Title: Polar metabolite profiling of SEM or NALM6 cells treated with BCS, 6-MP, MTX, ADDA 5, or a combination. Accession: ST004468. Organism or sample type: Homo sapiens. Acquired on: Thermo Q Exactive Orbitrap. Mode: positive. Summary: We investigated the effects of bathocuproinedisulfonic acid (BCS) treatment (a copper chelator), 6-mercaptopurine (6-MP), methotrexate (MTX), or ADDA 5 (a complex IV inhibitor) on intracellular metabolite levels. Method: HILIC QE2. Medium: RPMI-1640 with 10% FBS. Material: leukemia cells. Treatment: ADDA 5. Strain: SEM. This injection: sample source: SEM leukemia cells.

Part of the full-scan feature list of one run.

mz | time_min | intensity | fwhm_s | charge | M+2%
112.087 | 1.99 | 2.9e6 | 13 | - | -
137.082 | 2.02 | 4.4e6 | 28 | - | -
85.076 | 2.07 | 7.8e6 | 7 | - | -
100.063 | 2.07 | 2.1e6 | 7 | - | -
111.067 | 2.07 | 1.8e6 | 15 | - | -
370.264 | 2.09 | 3.0e6 | 13 | - | -
335.106 | 2.12 | 3.7e6 | 13 | 1 | -
370.273 | 2.14 | 2.3e8 | 25 | 1 | 3
101.071 | 2.14 | 1.5e7 | 10 | 1 | -
122.071 | 2.14 | 7.7e6 | 34 | - | -
160.043 | 2.14 | 6.6e6 | 15 | 1 | -
126.103 | 2.14 | 5.8e6 | 15 | - | -
112.087 | 2.14 | 5.3e6 | 25 | 1 | -
368.258 | 2.14 | 5.2e6 | 21 | - | -
149.082 | 2.14 | 4.9e6 | 13 | 1 | -
142.098 | 2.14 | 4.7e6 | 6 | - | -
176.071 | 2.14 | 4.2e6 | 15 | 1 | -
87.092 | 2.14 | 3.0e6 | 22 | - | -
403.124 | 2.14 | 2.9e6 | 18 | 1 | -
97.076 | 2.14 | 2.7e6 | 22 | - | -
153.077 | 2.14 | 2.4e6 | 13 | - | -
139.098 | 2.14 | 2.2e6 | 15 | - | -
244.191 | 2.19 | 6.7e6 | 9 | 1 | -
348.064 | 2.22 | 1.4e7 | 13 | 1 | 5
226.180 | 2.22 | 1.3e7 | 12 | 1 | -
380.036 | 2.22 | 2.0e6 | 12 | 1 | -
119.082 | 2.22 | 1.8e6 | 16 | - | -
459.067 | 2.24 | 3.8e6 | 10 | 1 | 7
212.164 | 2.29 | 2.7e6 | 10 | 1 | -
249.134 | 2.31 | 7.3e6 | 10 | 1 | -
110.071 | 2.31 | 3.5e6 | 21 | - | -
103.087 | 2.31 | 2.8e6 | 21 | - | -
238.082 | 2.39 | 3.0e7 | 7 | 1 | -
325.102 | 2.39 | 1.5e7 | 6 | 1 | 2
192.159 | 2.39 | 8.1e6 | 6 | 1 | -
124.063 | 2.39 | 7.0e6 | 6 | 1 | -
460.081 | 2.39 | 6.1e6 | 6 | 1 | -
432.085 | 2.39 | 6.0e6 | 6 | 1 | -
336.064 | 2.39 | 4.7e6 | 4 | - | -
338.098 | 2.39 | 4.6e6 | 6 | 1 | -
